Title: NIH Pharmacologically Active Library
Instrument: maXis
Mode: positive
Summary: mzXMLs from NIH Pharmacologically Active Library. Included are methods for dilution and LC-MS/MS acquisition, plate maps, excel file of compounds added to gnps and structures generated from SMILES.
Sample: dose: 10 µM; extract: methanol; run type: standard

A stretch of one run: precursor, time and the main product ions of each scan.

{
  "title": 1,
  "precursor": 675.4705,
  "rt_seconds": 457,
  "mass": [675.467, 673.943, 640.393, 629.450, 538.418, 537.398, 527.004, 519.125, 375.160, 337.863, 334.807, 242.963, 133.100, 117.091],
  "relInt": [1000, 196, 180, 180, 328, 576, 184, 216, 256, 176, 204, 192, 172, 216]
}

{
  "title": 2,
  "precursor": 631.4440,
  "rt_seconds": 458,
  "mass": [631.439, 628.775, 585.436, 531.375, 519.263, 497.273, 437.048, 342.031, 331.283, 248.206, 169.829, 150.090, 146.098, 116.102],
  "relInt": [1000, 119, 271, 114, 107, 139, 129, 134, 104, 99, 131, 109, 104, 104]
}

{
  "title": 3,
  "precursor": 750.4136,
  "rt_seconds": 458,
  "mass": [713.380, 712.374, 711.369, 710.382, 709.379, 695.362, 693.353, 683.956, 677.325, 546.363, 476.436, 247.022, 159.929, 99.075],
  "relInt": [112, 194, 583, 362, 1000, 154, 469, 134, 129, 136, 114, 112, 122, 109]
}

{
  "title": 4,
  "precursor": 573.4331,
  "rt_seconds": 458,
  "mass": [573.425, 541.295, 497.278, 466.303, 385.230, 352.221, 336.404, 331.059, 294.101, 260.200, 240.954, 186.949, 168.933, 83.047],
  "relInt": [1000, 143, 136, 133, 140, 166, 189, 133, 136, 150, 332, 163, 153, 169]
}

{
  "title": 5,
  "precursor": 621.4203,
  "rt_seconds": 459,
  "mass": [621.420, 619.393, 579.328, 578.332, 577.329, 537.404, 519.255, 427.320, 411.143, 410.156, 409.147, 242.953, 240.958, 168.937],
  "relInt": [799, 397, 917, 397, 490, 309, 279, 333, 476, 363, 515, 485, 1000, 451]
}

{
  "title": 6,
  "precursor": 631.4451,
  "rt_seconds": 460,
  "mass": [629.504, 593.945, 591.493, 555.857, 519.264, 470.451, 356.075, 308.857, 224.868, 218.983, 172.119, 162.905, 129.986, 121.074],
  "relInt": [1000, 559, 650, 624, 611, 546, 637, 571, 741, 546, 584, 597, 624, 662]
}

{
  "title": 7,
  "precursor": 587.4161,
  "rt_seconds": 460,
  "mass": [585.467, 559.439, 555.332, 537.388, 528.230, 519.280, 519.239, 472.179, 444.275, 427.278, 333.177, 204.914, 107.084, 74.025],
  "relInt": [705, 843, 941, 882, 804, 902, 902, 745, 980, 823, 705, 823, 1000, 764]
}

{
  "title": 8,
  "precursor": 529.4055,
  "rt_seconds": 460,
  "mass": [529.403, 527.825, 526.998, 482.327, 378.311, 353.069, 330.345, 306.235, 291.139, 283.313, 274.146, 252.862, 230.155, 143.015],
  "relInt": [1000, 201, 157, 209, 177, 201, 177, 153, 229, 161, 173, 165, 165, 213]
}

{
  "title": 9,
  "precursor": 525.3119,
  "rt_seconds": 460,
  "mass": [482.384, 481.309, 405.932, 385.015, 356.849, 350.228, 344.025, 338.165, 275.116, 252.862, 197.042, 170.933, 163.114, 135.100],
  "relInt": [366, 344, 412, 336, 374, 344, 321, 504, 1000, 405, 328, 313, 542, 321]
}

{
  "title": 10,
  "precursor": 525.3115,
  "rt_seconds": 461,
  "mass": [525.306, 523.280, 456.202, 433.191, 427.258, 427.225, 421.228, 387.194, 335.207, 275.122, 270.284, 195.136, 184.886, 107.963],
  "relInt": [926, 871, 908, 945, 796, 871, 833, 926, 852, 796, 852, 759, 926, 1000]
}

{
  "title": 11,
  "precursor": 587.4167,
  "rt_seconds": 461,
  "mass": [587.412, 585.882, 564.507, 541.390, 529.409, 521.275, 519.253, 453.066, 452.287, 400.736, 368.653, 157.095, 130.145, 123.111],
  "relInt": [1000, 260, 236, 212, 212, 279, 346, 221, 221, 264, 216, 212, 236, 212]
}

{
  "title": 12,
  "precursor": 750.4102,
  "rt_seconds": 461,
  "mass": [712.379, 711.381, 710.376, 709.375, 693.348, 591.053, 590.414, 555.248, 537.400, 534.514, 239.830, 226.945, 164.949, 107.972],
  "relInt": [156, 633, 293, 1000, 129, 127, 149, 127, 122, 127, 119, 119, 117, 141]
}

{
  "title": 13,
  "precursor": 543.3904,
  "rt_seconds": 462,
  "mass": [541.365, 540.393, 540.333, 498.188, 497.389, 403.958, 382.178, 334.028, 298.153, 249.144, 203.078, 202.157, 157.013, 156.139],
  "relInt": [700, 1000, 750, 867, 700, 700, 683, 867, 733, 683, 850, 766, 683, 750]
}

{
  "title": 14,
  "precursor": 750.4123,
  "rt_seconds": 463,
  "mass": [712.378, 711.368, 710.390, 709.378, 699.974, 695.329, 694.352, 683.379, 487.707, 461.228, 277.843, 265.196, 216.036, 117.067],
  "relInt": [303, 530, 638, 1000, 158, 224, 207, 164, 174, 204, 184, 184, 155, 181]
}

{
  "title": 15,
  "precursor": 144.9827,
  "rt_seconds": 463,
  "mass": [133.962, 131.960, 130.150, 130.068, 121.966, 118.054, 105.946, 104.957, 103.955],
  "relInt": [533, 956, 122, 344, 1000, 600, 411, 467, 700]
}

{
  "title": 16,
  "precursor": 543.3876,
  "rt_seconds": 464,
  "mass": [541.462, 541.339, 540.331, 540.106, 500.274, 499.353, 446.048, 437.456, 396.274, 366.433, 354.233, 263.140, 158.972, 104.910],
  "relInt": [885, 846, 827, 769, 769, 827, 924, 769, 1000, 924, 789, 866, 866, 885]
}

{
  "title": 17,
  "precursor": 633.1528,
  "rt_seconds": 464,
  "mass": [633.151, 631.440, 630.728, 557.276, 545.345, 409.280, 357.925, 316.732, 285.005, 248.884, 226.037, 182.086, 157.118, 136.120],
  "relInt": [1000, 288, 166, 187, 166, 245, 158, 169, 176, 158, 201, 166, 158, 155]
}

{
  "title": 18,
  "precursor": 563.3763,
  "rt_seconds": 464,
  "mass": [563.380, 561.398, 561.356, 560.306, 503.230, 459.819, 377.724, 256.193, 226.987, 220.929, 216.174, 197.115, 146.101, 95.089],
  "relInt": [1000, 470, 241, 207, 207, 198, 185, 198, 216, 207, 224, 241, 207, 190]
}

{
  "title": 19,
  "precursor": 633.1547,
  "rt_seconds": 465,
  "mass": [633.149, 631.429, 631.398, 630.698, 612.413, 561.797, 301.068, 265.022, 250.875, 225.047, 209.104, 182.139, 141.166, 101.058],
  "relInt": [1000, 846, 369, 246, 272, 277, 236, 241, 231, 415, 236, 246, 236, 231]
}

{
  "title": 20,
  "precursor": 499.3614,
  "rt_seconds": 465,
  "mass": [499.359, 497.319, 497.079, 452.749, 371.188, 329.330, 285.045, 271.103, 257.182, 200.863, 199.143, 184.106, 182.949, 158.964],
  "relInt": [1000, 179, 134, 134, 144, 144, 131, 137, 144, 137, 153, 182, 137, 144]
}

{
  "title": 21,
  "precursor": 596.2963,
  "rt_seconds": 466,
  "mass": [596.290, 583.140, 498.283, 497.278, 496.994, 452.727, 450.220, 441.220, 365.306, 313.235, 310.311, 169.192, 148.117, 140.012],
  "relInt": [1000, 41, 88, 126, 32, 31, 32, 30, 39, 29, 30, 30, 29, 57]
}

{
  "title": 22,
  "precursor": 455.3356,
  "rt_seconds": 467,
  "mass": [455.335, 453.215, 440.400, 371.169, 345.171, 290.081, 259.129, 252.138, 246.194, 218.057, 177.159, 173.102, 161.092, 153.090],
  "relInt": [1000, 149, 139, 251, 149, 163, 153, 149, 146, 153, 156, 159, 156, 142]
}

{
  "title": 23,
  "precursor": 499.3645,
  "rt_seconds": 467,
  "mass": [499.362, 497.316, 497.290, 453.354, 402.088, 299.216, 282.189, 239.233, 238.006, 184.884, 184.822, 126.137, 123.100, 106.059],
  "relInt": [1000, 451, 199, 244, 175, 175, 191, 244, 183, 191, 236, 215, 179, 219]
}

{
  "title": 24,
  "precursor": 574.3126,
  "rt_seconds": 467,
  "mass": [544.258, 537.306, 487.209, 446.207, 445.195, 305.070, 252.087, 249.160, 240.957, 198.145, 159.022, 147.119, 116.016, 97.100],
  "relInt": [307, 1000, 281, 367, 281, 302, 271, 251, 347, 256, 261, 422, 739, 251]
}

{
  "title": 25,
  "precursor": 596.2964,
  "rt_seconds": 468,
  "mass": [596.290, 539.158, 527.342, 526.346, 498.279, 497.274, 441.214, 348.158, 306.166, 306.097, 283.264, 184.892, 136.930, 45.951],
  "relInt": [1000, 112, 101, 114, 87, 193, 162, 103, 87, 89, 193, 87, 93, 105]
}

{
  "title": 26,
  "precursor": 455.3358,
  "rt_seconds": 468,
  "mass": [448.286, 429.285, 407.032, 357.020, 284.824, 270.193, 268.175, 213.147, 206.041, 205.023, 203.004, 184.892, 182.919, 129.982],
  "relInt": [877, 824, 807, 877, 842, 842, 772, 1000, 982, 965, 824, 754, 842, 929]
}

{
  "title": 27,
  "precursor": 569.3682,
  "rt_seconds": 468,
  "mass": [567.587, 567.374, 566.690, 552.298, 473.353, 445.212, 428.329, 371.157, 276.101, 265.097, 263.272, 238.150, 227.110, 158.964],
  "relInt": [612, 1000, 746, 597, 627, 761, 612, 701, 627, 567, 627, 672, 746, 687]
}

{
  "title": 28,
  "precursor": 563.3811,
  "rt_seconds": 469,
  "mass": [563.375, 561.480, 561.407, 560.519, 550.134, 429.264, 417.255, 239.002, 226.945, 201.100, 143.009, 133.983, 109.096, 107.966],
  "relInt": [1000, 154, 193, 120, 114, 117, 111, 172, 160, 111, 114, 151, 166, 145]
}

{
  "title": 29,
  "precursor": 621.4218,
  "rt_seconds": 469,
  "mass": [621.414, 619.395, 572.709, 523.714, 471.354, 345.163, 265.962, 222.978, 175.033, 173.134, 168.951, 108.090, 105.907, 94.935],
  "relInt": [1000, 721, 240, 289, 245, 265, 240, 225, 240, 235, 235, 230, 279, 265]
}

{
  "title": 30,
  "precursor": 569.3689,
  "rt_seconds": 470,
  "mass": [567.370, 549.136, 451.306, 365.809, 352.707, 325.057, 322.829, 312.327, 282.835, 207.217, 163.152, 133.983, 133.089, 129.991],
  "relInt": [860, 760, 880, 700, 880, 820, 900, 940, 840, 860, 940, 760, 860, 1000]
}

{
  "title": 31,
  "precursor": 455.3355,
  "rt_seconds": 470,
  "mass": [455.336, 390.295, 359.011, 357.016, 355.997, 227.927, 225.969, 206.048, 205.086, 195.083, 190.016, 186.218, 185.879, 149.022],
  "relInt": [1000, 364, 350, 343, 357, 750, 371, 807, 414, 379, 643, 329, 357, 386]
}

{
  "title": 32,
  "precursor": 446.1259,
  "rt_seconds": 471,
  "mass": [443.298, 347.359, 277.934, 268.220, 223.920, 222.916, 217.164, 207.916, 205.912, 201.952, 196.113, 191.954, 112.903, 87.909],
  "relInt": [228, 232, 474, 228, 1000, 460, 228, 281, 276, 338, 338, 246, 215, 241]
}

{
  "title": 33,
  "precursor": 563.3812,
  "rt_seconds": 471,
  "mass": [561.390, 561.324, 517.787, 510.781, 411.263, 408.467, 338.177, 328.255, 294.211, 248.796, 185.887, 156.953, 156.134, 135.082],
  "relInt": [1000, 451, 460, 425, 380, 389, 389, 380, 487, 363, 469, 354, 372, 416]
}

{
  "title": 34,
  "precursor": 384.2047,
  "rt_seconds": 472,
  "mass": [198.000, 145.990, 144.995, 143.993, 143.926, 112.021, 111.013],
  "relInt": [79, 134, 65, 1000, 28, 37, 276]
}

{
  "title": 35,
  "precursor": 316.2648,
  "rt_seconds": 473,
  "mass": [316.260, 304.143, 301.240, 300.288, 300.230, 286.216, 273.204, 258.188, 255.178, 246.167, 230.151, 202.154, 189.100, 104.994],
  "relInt": [1000, 130, 174, 107, 571, 200, 135, 109, 104, 107, 188, 114, 114, 135]
}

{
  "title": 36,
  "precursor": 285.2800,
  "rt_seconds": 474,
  "mass": [283.143, 267.751, 230.867, 196.105, 195.862, 186.131, 185.119, 184.116, 183.873, 182.104, 181.082, 172.111, 144.137, 73.981],
  "relInt": [495, 474, 433, 526, 454, 443, 464, 443, 629, 1000, 443, 443, 433, 443]
}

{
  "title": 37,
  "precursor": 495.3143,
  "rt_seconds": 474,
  "mass": [479.295, 471.281, 459.345, 458.241, 439.239, 427.316, 425.816, 329.236, 318.807, 272.833, 247.166, 184.889, 150.091, 95.015],
  "relInt": [811, 849, 754, 905, 754, 962, 773, 981, 905, 905, 1000, 811, 868, 905]
}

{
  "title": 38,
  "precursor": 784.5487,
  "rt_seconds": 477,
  "mass": [741.357, 685.421, 607.395, 551.324, 496.272, 495.259, 473.292, 311.883, 302.164, 124.083, 123.095, 122.097, 89.051, 70.987],
  "relInt": [163, 176, 357, 236, 158, 211, 156, 148, 153, 498, 337, 1000, 146, 161]
}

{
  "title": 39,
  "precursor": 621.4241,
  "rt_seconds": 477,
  "mass": [621.420, 619.407, 618.412, 604.861, 584.414, 536.315, 493.234, 340.353, 316.250, 241.216, 240.958, 221.139, 186.947, 163.155],
  "relInt": [1000, 586, 229, 185, 189, 193, 201, 289, 193, 197, 309, 181, 197, 217]
}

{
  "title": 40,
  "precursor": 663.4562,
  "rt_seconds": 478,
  "mass": [661.478, 608.396, 607.385, 552.339, 551.326, 496.270, 495.265, 440.201, 439.203, 384.141, 383.142, 327.076, 307.108, 251.044],
  "relInt": [180, 132, 236, 204, 410, 519, 1000, 167, 855, 229, 669, 590, 155, 343]
}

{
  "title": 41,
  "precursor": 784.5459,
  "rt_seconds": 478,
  "mass": [781.521, 608.385, 607.393, 575.357, 551.326, 495.266, 440.202, 439.211, 226.946, 124.085, 123.094, 122.097, 107.073, 106.066],
  "relInt": [92, 101, 91, 91, 164, 345, 94, 120, 103, 206, 135, 1000, 218, 97]
}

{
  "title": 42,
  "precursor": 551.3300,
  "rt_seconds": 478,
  "mass": [551.332, 549.431, 549.357, 539.331, 515.246, 413.208, 408.939, 391.283, 313.184, 298.349, 184.891, 166.025, 162.104, 117.072],
  "relInt": [1000, 291, 443, 329, 380, 348, 291, 291, 310, 418, 374, 285, 297, 297]
}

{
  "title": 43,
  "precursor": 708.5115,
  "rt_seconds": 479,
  "mass": [705.492, 664.477, 663.486, 609.453, 607.392, 553.348, 552.331, 551.330, 495.295, 495.259, 440.210, 383.142, 307.121, 292.780],
  "relInt": [425, 425, 441, 465, 606, 449, 788, 779, 614, 1000, 441, 653, 433, 527]
}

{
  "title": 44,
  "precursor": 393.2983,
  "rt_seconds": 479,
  "mass": [393.297, 374.255, 327.196, 306.122, 283.007, 249.148, 230.187, 215.181, 173.106, 171.106, 160.068, 149.024, 121.029, 86.095],
  "relInt": [264, 136, 112, 120, 110, 175, 117, 117, 141, 117, 128, 1000, 230, 110]
}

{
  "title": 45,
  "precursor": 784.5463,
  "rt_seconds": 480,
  "mass": [607.393, 551.329, 496.277, 495.268, 440.210, 414.267, 413.265, 394.294, 393.296, 301.141, 124.086, 123.098, 122.096, 107.072],
  "relInt": [94, 119, 73, 70, 69, 126, 379, 99, 582, 103, 157, 68, 1000, 80]
}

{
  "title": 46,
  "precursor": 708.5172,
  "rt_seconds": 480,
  "mass": [705.502, 705.471, 607.382, 577.402, 553.821, 551.318, 495.258, 440.214, 439.201, 401.965, 294.082, 277.181, 208.144, 98.064],
  "relInt": [548, 474, 570, 452, 393, 696, 815, 533, 1000, 393, 378, 407, 400, 481]
}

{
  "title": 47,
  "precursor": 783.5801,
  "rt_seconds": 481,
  "mass": [780.554, 607.387, 495.259, 439.206, 414.268, 413.263, 395.304, 394.300, 393.295, 301.139, 124.084, 123.098, 122.096, 107.072],
  "relInt": [35, 41, 52, 49, 130, 652, 105, 405, 1000, 94, 66, 52, 271, 43]
}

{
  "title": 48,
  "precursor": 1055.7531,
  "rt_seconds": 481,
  "mass": [688.440, 687.438, 686.439, 685.434, 395.302, 394.299, 393.294, 352.849, 321.714, 240.920, 69.028],
  "relInt": [24, 152, 483, 1000, 51, 117, 613, 22, 20, 22, 21]
}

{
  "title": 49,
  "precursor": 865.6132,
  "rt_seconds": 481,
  "mass": [724.781, 685.440, 553.852, 540.282, 496.303, 495.294, 397.281, 394.296, 393.297, 298.989, 202.157, 201.135, 190.114, 142.054],
  "relInt": [200, 229, 246, 200, 542, 1000, 221, 329, 438, 246, 333, 221, 204, 208]
}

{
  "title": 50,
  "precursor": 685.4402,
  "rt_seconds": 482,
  "mass": [685.435, 496.261],
  "relInt": [1000, 5]
}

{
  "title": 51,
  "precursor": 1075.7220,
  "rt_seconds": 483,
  "mass": [835.192, 687.440, 686.441, 685.434, 684.963, 681.093, 414.273, 413.324, 413.263, 412.362, 411.296, 350.308, 311.115, 248.209],
  "relInt": [150, 174, 310, 1000, 115, 118, 135, 113, 410, 118, 165, 125, 128, 115]
}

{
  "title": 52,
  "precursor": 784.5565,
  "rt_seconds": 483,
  "mass": [609.396, 608.380, 607.384, 551.326, 495.264, 441.185, 440.206, 439.200, 124.087, 124.040, 123.095, 122.096, 107.072, 106.065],
  "relInt": [54, 81, 156, 114, 209, 61, 76, 115, 281, 55, 249, 1000, 80, 70]
}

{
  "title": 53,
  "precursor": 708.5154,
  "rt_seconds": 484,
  "mass": [706.529, 705.461, 665.462, 664.431, 608.395, 607.397, 552.325, 551.332, 496.261, 495.267, 439.204, 439.191, 383.141, 253.141],
  "relInt": [172, 218, 194, 178, 286, 358, 244, 451, 175, 1000, 379, 369, 191, 170]
}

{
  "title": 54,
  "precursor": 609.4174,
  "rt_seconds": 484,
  "mass": [609.413, 565.341, 497.328, 481.278, 448.212, 440.238, 339.155, 313.306, 242.959, 229.151, 228.146, 221.080, 151.134, 133.988],
  "relInt": [1000, 265, 311, 352, 306, 265, 377, 265, 418, 663, 408, 286, 286, 255]
}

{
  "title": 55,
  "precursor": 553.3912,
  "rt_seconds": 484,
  "mass": [551.350, 550.625, 524.189, 465.237, 353.186, 347.167, 313.178, 309.187, 300.234, 298.347, 256.175, 235.052, 193.109, 94.064],
  "relInt": [377, 555, 308, 308, 363, 301, 1000, 294, 301, 431, 336, 384, 301, 568]
}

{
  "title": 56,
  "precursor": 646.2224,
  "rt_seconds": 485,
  "mass": [592.149, 590.152, 536.092, 534.089, 380.089, 378.092, 340.044, 324.031, 323.034, 322.030, 307.004, 306.001, 265.968, 201.948],
  "relInt": [309, 823, 388, 652, 291, 367, 275, 576, 288, 1000, 271, 244, 353, 243]
}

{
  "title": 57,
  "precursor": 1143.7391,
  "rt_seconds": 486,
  "mass": [703.432, 687.440, 686.437, 685.434, 482.284, 481.283],
  "relInt": [26, 146, 585, 1000, 69, 206]
}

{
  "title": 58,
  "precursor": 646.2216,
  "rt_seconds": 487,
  "mass": [592.150, 591.153, 590.156, 536.092, 534.090, 440.050, 378.093, 340.041, 324.028, 322.029, 307.008, 298.163, 265.965, 191.953],
  "relInt": [405, 332, 585, 288, 816, 302, 333, 317, 489, 1000, 405, 261, 362, 327]
}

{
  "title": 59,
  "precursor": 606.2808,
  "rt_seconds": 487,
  "mass": [604.403, 550.186, 541.874, 519.269, 494.161, 441.223, 391.156, 338.157, 228.148, 205.958, 146.058, 129.986, 122.096, 115.020],
  "relInt": [281, 250, 245, 271, 352, 352, 322, 357, 1000, 265, 332, 271, 271, 240]
}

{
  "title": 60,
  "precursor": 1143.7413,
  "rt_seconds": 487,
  "mass": [1141.807, 687.448, 686.437, 685.434, 685.254, 610.120, 540.259, 487.918, 484.321, 482.286, 481.282, 479.321, 312.854, 308.214],
  "relInt": [90, 248, 579, 1000, 65, 57, 58, 66, 60, 129, 221, 56, 55, 66]
}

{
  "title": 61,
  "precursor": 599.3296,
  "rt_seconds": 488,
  "mass": [599.326, 536.167, 534.661, 401.768, 388.189, 379.238, 356.244, 340.358, 311.289, 303.119, 276.058, 189.108, 187.121, 121.101],
  "relInt": [1000, 46, 47, 47, 46, 52, 47, 46, 51, 48, 47, 46, 56, 47]
}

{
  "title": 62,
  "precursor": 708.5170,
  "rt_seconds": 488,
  "mass": [706.482, 706.447, 678.554, 664.435, 608.381, 607.391, 552.324, 551.320, 497.248, 496.270, 495.261, 440.211, 439.200, 383.138],
  "relInt": [304, 228, 198, 254, 340, 756, 231, 373, 251, 825, 904, 271, 1000, 485]
}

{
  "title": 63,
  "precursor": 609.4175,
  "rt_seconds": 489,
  "mass": [609.414, 607.443, 607.384, 566.320, 561.353, 498.153, 375.460, 285.004, 221.082, 208.020, 184.892, 167.060, 132.983, 122.097],
  "relInt": [1000, 206, 155, 127, 130, 146, 149, 130, 223, 130, 144, 124, 127, 161]
}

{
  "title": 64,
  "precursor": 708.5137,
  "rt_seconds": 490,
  "mass": [705.536, 687.444, 663.448, 607.390, 552.323, 551.319, 497.276, 496.273, 495.267, 440.206, 439.202, 385.160, 383.144, 338.119],
  "relInt": [302, 228, 562, 500, 323, 816, 287, 364, 1000, 298, 805, 261, 382, 235]
}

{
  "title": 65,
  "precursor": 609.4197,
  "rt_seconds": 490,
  "mass": [607.875, 607.424, 386.161, 371.242, 326.350, 266.996, 258.156, 226.951, 221.088, 193.004, 174.089, 163.140, 147.065, 126.097],
  "relInt": [755, 787, 689, 902, 787, 672, 689, 902, 738, 672, 738, 853, 722, 1000]
}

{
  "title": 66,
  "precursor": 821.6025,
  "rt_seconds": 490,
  "mass": [821.596, 818.577, 786.562, 687.436, 686.438, 685.430, 642.772, 226.947, 164.148, 162.127, 161.110, 159.100, 158.094, 157.084],
  "relInt": [1000, 138, 162, 121, 191, 517, 102, 135, 102, 188, 241, 184, 333, 155]
}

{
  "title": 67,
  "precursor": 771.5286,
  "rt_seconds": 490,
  "mass": [686.439, 685.444, 663.454, 604.049, 571.248, 552.345, 496.314, 495.264, 226.951, 148.978, 110.082, 110.060, 109.076, 108.080],
  "relInt": [105, 213, 136, 137, 98, 110, 101, 128, 110, 99, 92, 103, 134, 1000]
}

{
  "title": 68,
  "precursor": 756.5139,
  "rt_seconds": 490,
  "mass": [687.439, 686.446, 685.433, 623.392, 495.275, 422.312, 419.352, 216.925, 216.903, 186.126, 182.123, 137.109, 95.065, 94.066],
  "relInt": [296, 726, 1000, 244, 348, 222, 248, 230, 209, 213, 235, 248, 383, 339]
}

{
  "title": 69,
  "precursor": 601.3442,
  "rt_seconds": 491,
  "mass": [601.339, 599.541, 599.452, 599.379, 599.323, 446.070, 357.154, 338.225, 329.096, 253.217, 246.100, 235.042, 197.977, 138.013],
  "relInt": [1000, 37, 37, 38, 74, 36, 32, 31, 46, 37, 33, 52, 52, 31]
}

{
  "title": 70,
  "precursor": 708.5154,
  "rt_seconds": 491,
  "mass": [706.534, 705.520, 669.462, 665.475, 629.415, 609.398, 608.395, 607.392, 551.323, 496.276, 495.258, 440.203, 439.203, 383.141],
  "relInt": [211, 208, 239, 276, 193, 193, 525, 590, 888, 261, 711, 466, 1000, 379]
}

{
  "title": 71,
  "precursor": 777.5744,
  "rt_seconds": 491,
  "mass": [777.569, 775.842, 744.417, 663.412, 607.409, 551.329, 495.271, 444.789, 439.201, 436.283, 351.725, 284.810, 239.917, 226.947],
  "relInt": [1000, 70, 70, 86, 69, 66, 116, 55, 76, 62, 59, 56, 84, 56]
}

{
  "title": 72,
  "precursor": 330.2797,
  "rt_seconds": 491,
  "mass": [330.280, 315.254, 314.246, 312.091, 289.143, 241.272, 240.265, 198.128, 194.975, 176.064, 175.114, 147.962, 147.002, 91.051],
  "relInt": [1000, 472, 460, 317, 280, 267, 435, 273, 280, 280, 280, 298, 304, 311]
}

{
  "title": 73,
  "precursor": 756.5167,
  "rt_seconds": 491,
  "mass": [753.472, 753.262, 712.493, 686.440, 685.440, 650.933, 551.335, 495.258, 439.202, 186.126, 131.082, 107.966, 94.081, 94.066],
  "relInt": [305, 234, 223, 513, 264, 234, 239, 234, 284, 300, 264, 244, 223, 1000]
}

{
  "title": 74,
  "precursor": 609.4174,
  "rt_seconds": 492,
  "mass": [609.419, 607.436, 537.169, 408.025, 389.269, 368.291, 361.145, 308.225, 266.996, 242.954, 184.891, 173.145, 167.058, 161.026],
  "relInt": [1000, 370, 370, 326, 362, 341, 326, 377, 493, 558, 370, 348, 333, 478]
}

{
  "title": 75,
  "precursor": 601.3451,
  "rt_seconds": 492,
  "mass": [601.339, 599.629, 599.499, 599.330, 589.375, 456.036, 425.992, 371.978, 331.200, 325.229, 306.030, 303.886, 276.696, 138.139],
  "relInt": [1000, 94, 90, 126, 92, 85, 90, 92, 83, 80, 80, 120, 87, 81]
}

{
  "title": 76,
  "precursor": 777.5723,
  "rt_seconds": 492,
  "mass": [777.572, 773.613, 663.430, 629.473, 607.401, 552.325, 551.324, 496.259, 495.256, 444.309, 439.208, 389.174, 227.203, 129.983],
  "relInt": [1000, 114, 139, 116, 178, 119, 116, 187, 231, 132, 201, 126, 119, 130]
}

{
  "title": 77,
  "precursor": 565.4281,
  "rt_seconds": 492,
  "mass": [565.425, 563.371, 549.308, 459.195, 409.767, 341.137, 295.102, 293.129, 260.126, 216.141, 184.889, 175.947, 129.993, 100.040],
  "relInt": [261, 1000, 171, 214, 168, 168, 168, 225, 193, 179, 250, 189, 171, 186]
}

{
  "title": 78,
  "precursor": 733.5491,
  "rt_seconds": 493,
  "mass": [733.540, 730.840, 730.514, 718.161, 705.359, 677.460, 651.383, 647.407, 599.225, 403.242, 350.307, 275.198, 271.096, 123.117],
  "relInt": [1000, 70, 57, 55, 55, 68, 53, 59, 55, 78, 65, 55, 76, 57]
}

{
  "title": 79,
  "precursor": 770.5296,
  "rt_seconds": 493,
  "mass": [770.527, 685.430, 602.347, 551.353, 495.263, 435.289, 282.169, 269.156, 224.135, 180.004, 171.144, 158.956, 109.077, 108.080],
  "relInt": [153, 174, 177, 135, 273, 132, 141, 135, 150, 138, 138, 232, 300, 1000]
}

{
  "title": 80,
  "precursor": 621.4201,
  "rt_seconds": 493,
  "mass": [621.421, 619.421, 619.374, 581.309, 464.817, 447.276, 383.014, 371.283, 368.447, 336.163, 325.028, 311.301, 310.293, 184.892],
  "relInt": [1000, 256, 144, 132, 138, 141, 132, 130, 135, 127, 186, 138, 138, 130]
}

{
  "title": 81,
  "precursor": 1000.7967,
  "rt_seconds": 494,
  "mass": [665.458, 664.457, 663.451, 609.398, 608.391, 607.391, 552.331, 551.327, 497.273, 496.267, 495.264, 440.206, 439.202, 383.139],
  "relInt": [99, 246, 833, 68, 398, 576, 209, 735, 67, 306, 1000, 80, 245, 50]
}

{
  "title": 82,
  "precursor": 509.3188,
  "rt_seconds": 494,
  "mass": [509.312, 507.332, 507.305, 506.330, 491.283, 424.269, 334.964, 276.127, 270.324, 226.945, 200.147, 174.089, 159.846, 131.993],
  "relInt": [1000, 240, 162, 279, 105, 121, 98, 101, 92, 98, 96, 92, 101, 110]
}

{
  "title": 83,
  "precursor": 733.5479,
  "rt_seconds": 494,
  "mass": [733.539, 731.551, 730.822, 730.146, 684.796, 676.995, 578.267, 497.277, 361.217, 359.339, 227.951, 163.117, 133.079, 101.069],
  "relInt": [1000, 90, 106, 108, 94, 102, 88, 96, 98, 98, 96, 90, 102, 96]
}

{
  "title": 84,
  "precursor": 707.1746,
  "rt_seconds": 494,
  "mass": [707.166, 705.504, 705.476, 663.467, 607.386, 554.372, 551.325, 496.269, 495.265, 439.204, 383.140, 380.243, 357.077, 207.033],
  "relInt": [1000, 316, 235, 253, 228, 214, 800, 249, 618, 568, 326, 200, 189, 193]
}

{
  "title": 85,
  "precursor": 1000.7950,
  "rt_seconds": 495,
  "mass": [665.453, 664.456, 663.452, 608.393, 607.388, 553.334, 552.326, 551.328, 497.271, 496.266, 495.265, 440.200, 439.203, 383.135],
  "relInt": [75, 297, 966, 353, 1000, 93, 294, 710, 96, 351, 984, 123, 179, 56]
}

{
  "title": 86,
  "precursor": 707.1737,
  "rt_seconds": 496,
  "mass": [707.171, 705.502, 663.448, 552.337, 495.268, 440.206, 439.198, 373.093, 357.072, 355.071, 283.043, 282.042, 213.020, 147.069],
  "relInt": [1000, 222, 328, 180, 193, 219, 366, 215, 196, 209, 222, 212, 222, 293]
}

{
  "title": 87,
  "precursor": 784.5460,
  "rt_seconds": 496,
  "mass": [608.393, 607.388, 551.313, 496.260, 495.265, 439.205, 404.291, 243.937, 124.088, 123.094, 122.096, 107.072, 104.129, 79.018],
  "relInt": [100, 194, 137, 93, 219, 221, 95, 123, 91, 123, 1000, 144, 95, 100]
}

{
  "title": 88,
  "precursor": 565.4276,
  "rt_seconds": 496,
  "mass": [565.422, 563.375, 547.343, 522.322, 369.209, 274.981, 231.184, 226.951, 226.194, 161.021, 158.967, 148.110, 142.881, 134.997],
  "relInt": [397, 1000, 135, 140, 127, 127, 120, 196, 117, 137, 120, 135, 158, 127]
}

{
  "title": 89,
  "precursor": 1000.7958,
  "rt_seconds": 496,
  "mass": [665.464, 664.447, 663.449, 609.392, 608.387, 607.388, 553.326, 552.327, 551.326, 496.271, 495.262, 440.200, 439.203, 383.146],
  "relInt": [172, 330, 550, 120, 342, 880, 185, 377, 607, 416, 1000, 176, 181, 97]
}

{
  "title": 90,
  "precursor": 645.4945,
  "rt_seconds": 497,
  "mass": [645.487, 643.451, 642.357, 630.987, 605.335, 529.230, 426.999, 411.154, 359.153, 249.009, 240.953, 213.106, 186.944, 174.101],
  "relInt": [1000, 66, 82, 62, 62, 66, 63, 76, 65, 66, 137, 69, 68, 74]
}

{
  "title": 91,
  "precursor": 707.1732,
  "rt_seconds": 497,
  "mass": [707.173, 705.591, 705.473, 663.440, 551.328, 527.560, 495.276, 495.249, 439.190, 436.274, 388.161, 357.061, 343.019, 129.981],
  "relInt": [980, 355, 1000, 355, 458, 381, 768, 877, 922, 419, 348, 394, 445, 335]
}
